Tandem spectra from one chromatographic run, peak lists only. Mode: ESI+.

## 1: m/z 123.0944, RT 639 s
121.9657 <48> / 122.0957 <100> / 122.9685 <8> / 123.0916 <53>

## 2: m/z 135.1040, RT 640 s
121.0880 <8> / 124.9641 <5> / 135.1054 <100>

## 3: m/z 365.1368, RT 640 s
90.9765 <11> / 91.9803 <1> / 158.9625 <12> / 161.0181 <1> / 226.9510 <17> / 227.9547 <1> / 322.7678 <1> / 363.1729 <1> / 363.2079 <1> / 363.2484 <2> / 365.1364 <100>

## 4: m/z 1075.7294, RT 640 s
158.9612 <7> / 208.9713 <6> / 216.9265 <6> / 226.9500 <50> / 362.9265 <13> / 430.9108 <29> / 498.8983 <14> / 770.8409 <10> / 906.8326 <9> / 1047.7184 <12> / 1048.2252 <13> / 1052.7407 <6> / 1053.1898 <9> / 1053.2437 <10> / 1053.7087 <9> / 1073.2351 <9> / 1073.7527 <8> / 1075.7284 <100>

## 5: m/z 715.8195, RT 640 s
87.0403 <18> / 90.9784 <13> / 158.9632 <14> / 226.9534 <77> / 243.9357 <16> / 362.9223 <14> / 390.2418 <14> / 447.8990 <11> / 470.3593 <12> / 498.8955 <14> / 532.8793 <10> / 647.5532 <16> / 710.9371 <11> / 712.4415 <10> / 713.3531 <14> / 713.9833 <13> / 714.1890 <17> / 715.8174 <100>

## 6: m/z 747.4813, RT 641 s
158.9663 <22> / 226.9513 <33> / 430.9113 <15> / 694.7377 <13> / 706.1536 <26> / 706.4800 <23> / 706.8239 <32> / 724.8135 <98> / 725.1474 <51> / 725.4865 <100> / 725.8193 <66> / 726.1583 <44> / 726.4819 <19> / 726.8322 <15> / 744.1623 <38> / 744.5250 <15> / 744.8344 <21> / 745.4930 <14>

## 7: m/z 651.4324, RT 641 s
90.9765 <6> / 158.9666 <5> / 174.9360 <4> / 218.9230 <3> / 226.9483 <15> / 243.9466 <4> / 337.1032 <100> / 338.1068 <7> / 368.3511 <3> / 447.9151 <3> / 451.8583 <3> / 554.8926 <3> / 629.0910 <3> / 647.7625 <4> / 648.0901 <5> / 648.4377 <11> / 649.4018 <4> / 651.4372 <31>

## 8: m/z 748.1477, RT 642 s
200.9507 <13> / 226.9482 <45> / 336.9316 <14> / 430.9079 <16> / 701.4859 <12> / 706.1527 <16> / 706.4914 <20> / 706.8120 <10> / 724.8151 <59> / 725.1517 <47> / 725.4901 <100> / 725.8246 <39> / 726.1614 <19> / 744.4977 <21> / 745.1626 <14> / 745.4263 <10> / 745.4999 <18> / 745.5436 <11>

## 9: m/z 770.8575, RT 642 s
158.9645 <27> / 226.9521 <100> / 228.9618 <8> / 294.9457 <9> / 362.9268 <25> / 363.9172 <5> / 430.9081 <24> / 498.9048 <26> / 499.8973 <6> / 566.8900 <11> / 634.8474 <7> / 702.8663 <6> / 706.7986 <6> / 724.8168 <11> / 725.4996 <9> / 725.8451 <10> / 768.8570 <5> / 769.1829 <8>

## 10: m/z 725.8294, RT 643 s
226.9509 <3> / 420.8756 <2> / 685.4355 <23> / 686.4368 <13> / 687.4437 <4> / 705.7968 <3> / 706.1498 <25> / 706.4869 <22> / 706.8203 <21> / 707.1536 <6> / 709.7488 <2> / 722.4998 <3> / 723.1595 <2> / 723.5003 <9> / 724.0991 <2> / 724.1503 <3> / 724.2516 <6> / 725.8293 <100>

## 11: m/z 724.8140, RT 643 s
87.0446 <6> / 191.0632 <3> / 226.9534 <8> / 229.1471 <3> / 567.4014 <4> / 671.8000 <3> / 685.4377 <47> / 686.3636 <3> / 686.4408 <17> / 687.4358 <3> / 705.4682 <6> / 706.1494 <25> / 706.4841 <25> / 706.8194 <9> / 707.1479 <5> / 721.4935 <4> / 722.5112 <4> / 724.8128 <100>

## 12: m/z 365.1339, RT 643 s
90.9769 <17> / 91.9811 <1> / 158.9634 <12> / 163.0699 <1> / 226.9208 <1> / 226.9508 <15> / 227.9553 <2> / 228.9530 <2> / 229.0035 <1> / 230.9668 <1> / 243.0952 <1> / 269.1620 <1> / 294.9356 <1> / 298.9667 <1> / 363.1635 <1> / 363.2120 <1> / 363.2484 <2> / 365.1378 <100>

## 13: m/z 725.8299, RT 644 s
87.0454 <4> / 226.9521 <4> / 313.2042 <2> / 430.9187 <3> / 685.4329 <25> / 686.4368 <14> / 705.7963 <5> / 706.1403 <15> / 706.4850 <20> / 706.8197 <8> / 707.1482 <4> / 722.5064 <2> / 723.1631 <4> / 723.4976 <6> / 723.8480 <4> / 723.9943 <4> / 724.2442 <6> / 725.8298 <100>

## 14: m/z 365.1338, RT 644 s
90.9775 <18> / 91.0383 <1> / 92.9821 <1> / 105.0320 <1> / 158.9644 <15> / 159.9703 <1> / 226.8611 <1> / 226.9528 <17> / 243.1042 <1> / 244.0838 <1> / 259.8391 <1> / 297.1590 <1> / 298.9739 <2> / 317.2573 <1> / 349.2895 <1> / 357.3156 <1> / 363.2433 <2> / 365.1349 <100>

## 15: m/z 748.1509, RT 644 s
158.9652 <19> / 200.9489 <12> / 226.9539 <16> / 379.2556 <11> / 430.9106 <12> / 706.1642 <11> / 706.4809 <20> / 706.8259 <12> / 724.8195 <47> / 725.1436 <52> / 725.4958 <100> / 725.8391 <85> / 726.1709 <58> / 726.5069 <35> / 726.8539 <12> / 744.4974 <49> / 744.8415 <27> / 745.1731 <13>

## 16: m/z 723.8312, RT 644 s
158.9658 <9> / 226.9512 <20> / 257.1621 <9> / 430.9204 <9> / 684.7180 <9> / 685.3797 <16> / 685.4351 <100> / 686.4410 <21> / 700.9288 <9> / 704.4630 <7> / 705.4562 <10> / 706.1519 <44> / 706.4823 <25> / 706.8253 <16> / 720.4225 <8> / 720.4890 <10> / 721.5073 <11>

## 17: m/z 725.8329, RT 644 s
87.0451 <2> / 226.9522 <3> / 685.4370 <19> / 686.4421 <9> / 687.4417 <4> / 705.8001 <2> / 706.1533 <11> / 706.4849 <11> / 706.8105 <3> / 707.1448 <2> / 707.5396 <1> / 723.1583 <2> / 723.5123 <2> / 723.8334 <3> / 723.9993 <3> / 724.0367 <2> / 724.2402 <4> / 725.8314 <100>

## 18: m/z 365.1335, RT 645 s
90.9497 <1> / 90.9764 <13> / 144.9964 <1> / 158.9362 <1> / 158.9638 <15> / 162.9992 <2> / 221.1215 <1> / 226.8873 <1> / 226.9520 <13> / 243.0988 <1> / 244.0979 <1> / 298.9664 <1> / 312.9398 <1> / 325.7899 <1> / 336.2570 <1> / 363.1721 <1> / 363.2401 <1> / 365.1365 <100>

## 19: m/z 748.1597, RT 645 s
158.9650 <14> / 200.9515 <13> / 226.9509 <38> / 418.2739 <11> / 430.9136 <12> / 709.3686 <12> / 724.8150 <62> / 725.1495 <28> / 725.4945 <100> / 725.8300 <78> / 726.1623 <35> / 726.8446 <10> / 727.1635 <10> / 728.9741 <12> / 744.4927 <15> / 744.8264 <13> / 745.1650 <19> / 745.5109 <18>

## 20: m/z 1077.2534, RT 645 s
226.9522 <28> / 227.9529 <4> / 270.9891 <5> / 326.8930 <4> / 362.9267 <8> / 430.9156 <12> / 498.9035 <4> / 726.7021 <4> / 770.8552 <9> / 1029.7216 <5> / 1047.7390 <10> / 1048.2341 <4> / 1048.7494 <8> / 1053.2087 <6> / 1073.7367 <5> / 1074.1947 <4> / 1075.7256 <91> / 1077.2501 <100>

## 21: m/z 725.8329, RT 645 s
186.1298 <1> / 337.1031 <1> / 685.4345 <16> / 686.4375 <9> / 687.4442 <1> / 705.8026 <1> / 706.1570 <6> / 706.4823 <7> / 706.8193 <3> / 707.1501 <3> / 709.4807 <2> / 709.8298 <2> / 722.5236 <1> / 723.4909 <3> / 723.8284 <2> / 724.0046 <3> / 724.1681 <2> / 725.8325 <100>

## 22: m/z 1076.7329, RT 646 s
158.9633 <8> / 226.9501 <33> / 298.9718 <4> / 362.9259 <15> / 372.2456 <4> / 430.9153 <14> / 431.9255 <4> / 498.9041 <10> / 566.5817 <4> / 702.8557 <6> / 770.8720 <6> / 974.8195 <4> / 1053.2059 <6> / 1073.7389 <10> / 1074.2643 <4> / 1074.7515 <5> / 1075.2194 <5> / 1076.7469 <100>

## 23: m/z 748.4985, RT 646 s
226.9270 <13> / 226.9500 <39> / 480.9112 <9> / 707.1736 <8> / 709.3844 <11> / 724.8176 <34> / 725.1489 <36> / 725.3455 <8> / 725.4979 <100> / 725.8318 <95> / 725.9566 <9> / 726.1734 <50> / 726.5070 <26> / 726.8300 <33> / 744.4955 <14> / 744.8353 <33> / 745.9979 <9> / 748.4874 <13>

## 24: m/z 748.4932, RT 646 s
226.9514 <35> / 724.8148 <46> / 725.1469 <37> / 725.4964 <100> / 725.5609 <12> / 725.8361 <98> / 726.1719 <37> / 726.5043 <42> / 726.8449 <10> / 727.1727 <8> / 735.3104 <8> / 744.4962 <15> / 744.8370 <9> / 745.1620 <13> / 745.1956 <11> / 745.6783 <7> / 746.4234 <7> / 748.4931 <10>

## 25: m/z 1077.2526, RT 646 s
158.9659 <5> / 226.9492 <22> / 228.9572 <3> / 337.1130 <4> / 362.9285 <4> / 430.9073 <11> / 566.9022 <5> / 634.8730 <7> / 702.8549 <7> / 770.8458 <5> / 788.9261 <3> / 939.7150 <4> / 1052.7262 <7> / 1073.7411 <3> / 1074.2766 <9> / 1075.6150 <6> / 1075.7325 <51> / 1077.2515 <100>

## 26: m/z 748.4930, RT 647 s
158.9646 <6> / 226.9499 <15> / 270.9913 <5> / 307.7134 <5> / 709.3741 <11> / 724.8185 <31> / 725.0984 <11> / 725.1516 <20> / 725.4968 <67> / 725.6486 <9> / 725.8306 <100> / 726.1670 <40> / 726.5030 <42> / 726.8380 <10> / 744.8369 <10> / 745.1799 <9> / 745.5090 <6> / 748.4846 <5>

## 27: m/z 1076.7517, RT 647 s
87.0454 <5> / 90.9780 <3> / 226.9490 <32> / 362.9293 <5> / 411.1148 <3> / 430.9175 <8> / 498.8977 <3> / 702.8714 <4> / 725.1431 <3> / 945.5518 <3> / 971.7016 <3> / 1028.3359 <3> / 1047.2250 <3> / 1052.7144 <4> / 1053.1865 <3> / 1053.7152 <3> / 1074.2655 <3> / 1076.7444 <100>

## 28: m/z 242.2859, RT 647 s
90.9768 <2> / 107.9685 <10> / 158.9574 <3> / 175.0423 <2> / 181.1670 <2> / 184.9831 <3> / 240.1981 <5> / 242.2838 <100>

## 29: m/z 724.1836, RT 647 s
117.0912 <11> / 213.1089 <12> / 226.9487 <36> / 273.1624 <14> / 447.2833 <13> / 633.2712 <11> / 685.4374 <100> / 686.4464 <40> / 706.1535 <27> / 706.8047 <12> / 720.5205 <11> / 721.5029 <30> / 721.6898 <12>

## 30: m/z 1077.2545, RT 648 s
90.9792 <5> / 115.0784 <2> / 226.9504 <18> / 324.8342 <2> / 362.9339 <6> / 363.9353 <2> / 430.9129 <6> / 498.9021 <2> / 566.8903 <2> / 770.8568 <3> / 869.8272 <2> / 1047.7058 <5> / 1052.7169 <5> / 1053.7385 <4> / 1068.7688 <3> / 1074.8055 <3> / 1075.7180 <24> / 1077.2524 <100>

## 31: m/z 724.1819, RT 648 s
117.0898 <12> / 200.1263 <10> / 213.1126 <15> / 226.9492 <18> / 313.2003 <11> / 371.2414 <9> / 447.2900 <15> / 561.3525 <11> / 563.3779 <9> / 621.4138 <12> / 685.4343 <100> / 686.4431 <15> / 705.4664 <9> / 706.1411 <9> / 706.3481 <10> / 721.4293 <13> / 721.5105 <14> / 722.5224 <11>

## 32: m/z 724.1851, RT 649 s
158.9635 <19> / 226.9514 <24> / 233.1782 <23> / 267.1745 <14> / 363.9173 <14> / 389.2556 <19> / 467.3159 <28> / 496.3255 <14> / 671.0590 <13> / 685.4341 <100> / 686.4370 <61> / 687.4369 <15> / 705.4706 <17> / 706.1592 <23> / 706.4854 <19> / 721.4733 <20> / 724.1904 <16>

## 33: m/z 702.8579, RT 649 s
90.9777 <9> / 158.9636 <22> / 226.9515 <100> / 294.9367 <5> / 313.2073 <5> / 362.9252 <17> / 365.1344 <7> / 380.2465 <7> / 430.9128 <52> / 566.8766 <7> / 625.4987 <5> / 669.4299 <4> / 698.9523 <9> / 699.4549 <18> / 699.9657 <11> / 700.5571 <5> / 700.8061 <4> / 700.9745 <5>

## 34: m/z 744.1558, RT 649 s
83.0595 <6> / 90.9773 <16> / 150.1288 <8> / 158.9625 <8> / 200.9491 <8> / 226.9506 <27> / 362.9263 <10> / 430.9136 <9> / 472.9190 <6> / 724.7473 <6> / 724.8069 <19> / 725.1471 <8> / 725.4913 <72> / 725.8325 <100> / 726.1678 <47> / 726.5036 <16> / 740.7188 <6> / 742.5090 <7>

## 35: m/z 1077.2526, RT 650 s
148.9538 <2> / 158.9594 <2> / 226.9492 <8> / 294.9434 <2> / 362.9251 <4> / 366.1343 <2> / 404.8341 <2> / 430.9162 <4> / 566.8914 <2> / 702.8712 <2> / 770.8639 <2> / 776.9329 <2> / 1073.2322 <2> / 1074.2692 <3> / 1074.7786 <3> / 1075.2429 <2> / 1075.7249 <13> / 1077.2482 <100>

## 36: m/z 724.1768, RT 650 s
158.9617 <9> / 226.9494 <11> / 273.1688 <9> / 351.2213 <9> / 651.1565 <8> / 679.4575 <10> / 685.4276 <100> / 686.4331 <19> / 706.4790 <8> / 709.9999 <9> / 720.4854 <13> / 720.8187 <8> / 720.9648 <10> / 722.4702 <9>

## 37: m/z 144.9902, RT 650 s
121.9654 <100> / 122.9676 <2> / 123.9638 <3> / 131.9611 <11>

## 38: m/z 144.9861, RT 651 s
103.9568 <1> / 121.9662 <100> / 122.9718 <2> / 123.9668 <4> / 131.9621 <11> / 144.9821 <31>

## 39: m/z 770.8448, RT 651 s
158.9631 <25> / 226.9522 <100> / 362.9270 <20> / 430.8654 <5> / 430.9134 <23> / 498.9032 <33> / 566.8896 <8> / 568.8868 <6> / 634.8762 <11> / 725.4993 <19> / 725.8331 <13> / 726.1822 <15> / 726.8408 <15> / 744.8416 <10> / 767.5216 <5> / 767.7771 <6> / 768.8475 <18> / 769.1913 <9>

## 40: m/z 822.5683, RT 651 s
226.9528 <41> / 362.9240 <8> / 430.9054 <9> / 498.9044 <8> / 516.9303 <8> / 540.0631 <8> / 583.8809 <8> / 615.5862 <17> / 787.0184 <13> / 798.1876 <7> / 802.5339 <11> / 803.2236 <15> / 816.2963 <7> / 819.2276 <11> / 819.6378 <8> / 820.5632 <11> / 821.0678 <11> / 822.5682 <100>

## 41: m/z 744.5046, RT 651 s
150.1311 <5> / 226.9543 <18> / 270.9750 <9> / 362.9237 <6> / 474.9495 <5> / 724.8110 <6> / 725.1411 <9> / 725.4967 <100> / 725.7477 <5> / 725.8368 <85> / 726.0751 <5> / 726.1731 <76> / 726.5038 <33> / 726.8477 <12> / 741.6750 <5> / 742.0131 <5> / 742.5442 <6> / 744.5027 <42>

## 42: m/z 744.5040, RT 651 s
150.1264 <11> / 200.9524 <5> / 226.9502 <19> / 265.9662 <5> / 294.9376 <7> / 362.9304 <4> / 469.9321 <4> / 540.8890 <5> / 724.8141 <4> / 725.1462 <17> / 725.4974 <100> / 725.8330 <92> / 726.1676 <84> / 726.5013 <34> / 726.8414 <12> / 726.9012 <4> / 741.5023 <5> / 744.4957 <35>

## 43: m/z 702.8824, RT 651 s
90.9793 <16> / 158.9639 <45> / 186.1334 <5> / 226.9514 <100> / 294.9383 <10> / 362.9246 <45> / 365.1410 <21> / 430.9156 <61> / 431.9160 <8> / 498.8805 <6> / 498.9120 <6> / 566.8888 <6> / 567.8849 <5> / 634.8754 <13> / 698.9668 <9> / 699.4617 <17> / 699.9734 <6> / 700.4647 <7>

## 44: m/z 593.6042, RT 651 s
162.0211 <6> / 218.9268 <8> / 226.9556 <16> / 238.9928 <7> / 309.3313 <9> / 310.0127 <7> / 310.3118 <100> / 311.3099 <23> / 327.3345 <16> / 328.3442 <17> / 456.8624 <6> / 460.8618 <8> / 550.6080 <7> / 589.7197 <6> / 590.3961 <18> / 590.7511 <8> / 591.3632 <7> / 593.6012 <45>

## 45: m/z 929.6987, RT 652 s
90.9761 <8> / 135.0029 <9> / 158.9649 <19> / 226.9494 <42> / 227.9494 <11> / 311.2847 <9> / 352.9047 <8> / 409.1606 <10> / 420.8821 <8> / 431.9099 <9> / 521.8885 <9> / 615.5812 <100> / 616.5833 <24> / 725.8207 <9> / 901.0347 <10> / 908.6218 <13> / 914.1095 <14> / 928.0995 <9>

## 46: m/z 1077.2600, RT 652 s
158.9628 <3> / 200.9517 <1> / 226.9521 <13> / 320.8656 <3> / 362.9279 <4> / 389.2502 <1> / 430.9077 <3> / 515.8931 <2> / 702.8704 <2> / 770.8536 <5> / 838.8431 <1> / 906.8248 <2> / 1073.2512 <1> / 1074.2966 <1> / 1075.2990 <3> / 1075.5741 <1> / 1075.7338 <9> / 1077.2543 <100>

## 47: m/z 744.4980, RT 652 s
132.9873 <7> / 150.1258 <8> / 226.9545 <11> / 257.1676 <4> / 265.9666 <6> / 430.9183 <8> / 723.9998 <5> / 724.7500 <5> / 725.4991 <100> / 725.5674 <5> / 725.8340 <99> / 726.1680 <76> / 726.4957 <23> / 726.8030 <5> / 726.8486 <9> / 740.5059 <4> / 742.4980 <9> / 744.5038 <40>

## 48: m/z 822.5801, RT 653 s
90.9779 <5> / 158.9684 <13> / 226.9521 <40> / 258.1662 <4> / 365.1384 <5> / 389.8701 <5> / 594.4561 <5> / 615.5887 <5> / 634.8785 <4> / 648.7805 <7> / 726.1927 <5> / 785.4941 <4> / 786.0238 <7> / 797.7666 <6> / 818.5157 <6> / 819.2053 <5> / 820.5629 <9> / 822.5695 <100>

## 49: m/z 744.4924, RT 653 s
87.0442 <4> / 150.1269 <5> / 200.9488 <4> / 226.9515 <16> / 362.9242 <4> / 430.9110 <5> / 725.1608 <6> / 725.4980 <98> / 725.8348 <100> / 726.1696 <57> / 726.5015 <10> / 726.8367 <10> / 727.1672 <4> / 741.9991 <6> / 742.4637 <4> / 742.5082 <4> / 742.8376 <6> / 744.4977 <54>

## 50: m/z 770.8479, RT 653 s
90.9741 <5> / 158.9671 <22> / 226.9514 <100> / 227.9571 <6> / 294.9430 <10> / 362.9268 <39> / 430.9166 <17> / 498.8990 <29> / 518.2654 <4> / 566.8824 <17> / 725.4954 <26> / 725.8167 <11> / 726.1747 <16> / 726.4958 <9> / 744.4936 <12> / 744.8339 <7> / 746.1719 <5> / 769.1964 <15>

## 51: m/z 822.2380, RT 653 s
198.9921 <9> / 226.9530 <34> / 362.9236 <9> / 488.8750 <10> / 534.4233 <9> / 615.5848 <14> / 685.4416 <13> / 725.4918 <15> / 778.9522 <9> / 785.5107 <10> / 791.5365 <10> / 803.8905 <9> / 818.7140 <11> / 819.1237 <11> / 819.8954 <10> / 820.5565 <32> / 820.6187 <9> / 822.2363 <100>

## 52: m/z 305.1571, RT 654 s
90.9749 <2> / 91.0559 <3> / 212.2342 <11> / 266.9215 <2> / 278.1479 <2> / 303.1333 <3> / 303.1615 <3> / 303.1819 <3> / 303.2113 <3> / 305.1550 <100>

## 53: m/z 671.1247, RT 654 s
158.9646 <47> / 226.9508 <69> / 262.9338 <10> / 296.9959 <12> / 311.3179 <11> / 362.9295 <35> / 365.1576 <10> / 430.9191 <19> / 498.8966 <14> / 647.4321 <11> / 651.4461 <11> / 651.9399 <14> / 652.4403 <16> / 667.4367 <27> / 667.7799 <23> / 668.6143 <10> / 668.6452 <13> / 669.4283 <100>

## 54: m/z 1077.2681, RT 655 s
158.9661 <17> / 226.9523 <100> / 331.2043 <9> / 362.8863 <12> / 362.9269 <39> / 430.9129 <26> / 472.8898 <16> / 634.8801 <10> / 680.4689 <10> / 725.8382 <9> / 770.8546 <31> / 1041.2463 <9> / 1042.7877 <9> / 1048.3085 <10> / 1074.2462 <12> / 1074.7190 <12> / 1074.7692 <14> / 1075.7216 <32>

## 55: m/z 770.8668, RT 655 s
158.9639 <17> / 226.9526 <100> / 294.9423 <9> / 362.9254 <18> / 430.9161 <24> / 498.9030 <25> / 499.9062 <8> / 566.8909 <15> / 634.8766 <13> / 725.4943 <13> / 725.8335 <24> / 726.1603 <15> / 744.1795 <10> / 744.8350 <10> / 745.1666 <9> / 745.5192 <9> / 768.8536 <13> / 769.1765 <12>

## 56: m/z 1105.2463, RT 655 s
158.9616 <33> / 216.9235 <14> / 226.9503 <100> / 296.9905 <12> / 336.9248 <12> / 357.2331 <12> / 362.9245 <45> / 420.8868 <22> / 430.9086 <48> / 498.8965 <11> / 838.8196 <12> / 974.8154 <21> / 1076.7598 <23> / 1077.2467 <42> / 1077.5541 <12> / 1077.7478 <14> / 1083.2296 <11> / 1105.2418 <73>

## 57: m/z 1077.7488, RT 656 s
158.9618 <3> / 226.9497 <18> / 255.1549 <3> / 359.2080 <2> / 362.9231 <10> / 430.9128 <6> / 465.2166 <3> / 566.8982 <3> / 970.6639 <3> / 1068.2806 <3> / 1074.2761 <4> / 1074.7507 <3> / 1074.8236 <2> / 1075.2611 <2> / 1075.7346 <14> / 1076.0452 <2> / 1076.2258 <12> / 1077.7535 <100>

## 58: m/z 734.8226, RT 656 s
158.9642 <36> / 219.9666 <7> / 226.9514 <100> / 257.1503 <8> / 329.2477 <8> / 362.9229 <35> / 363.9249 <14> / 366.1544 <8> / 421.2405 <15> / 430.9065 <40> / 506.5783 <7> / 566.8953 <7> / 675.8987 <7> / 689.4467 <9> / 690.4568 <10> / 703.2161 <7> / 731.4780 <7> / 731.9728 <9>

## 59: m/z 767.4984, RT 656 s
90.9773 <9> / 101.0710 <21> / 158.9635 <26> / 226.9508 <100> / 294.9423 <12> / 362.9303 <14> / 430.9183 <19> / 498.8997 <23> / 566.8925 <18> / 725.5012 <11> / 725.8280 <12> / 726.1723 <11> / 744.1658 <26> / 744.4994 <35> / 744.8243 <12> / 745.5035 <12> / 763.4992 <12> / 763.8306 <12>

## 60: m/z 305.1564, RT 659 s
80.0510 <2> / 91.0550 <3> / 212.2354 <9> / 287.0515 <2> / 303.1286 <3> / 305.1548 <100>

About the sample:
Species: Homo sapiens
Mass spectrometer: maXis
Material: feces
Project: Danone fermentation study
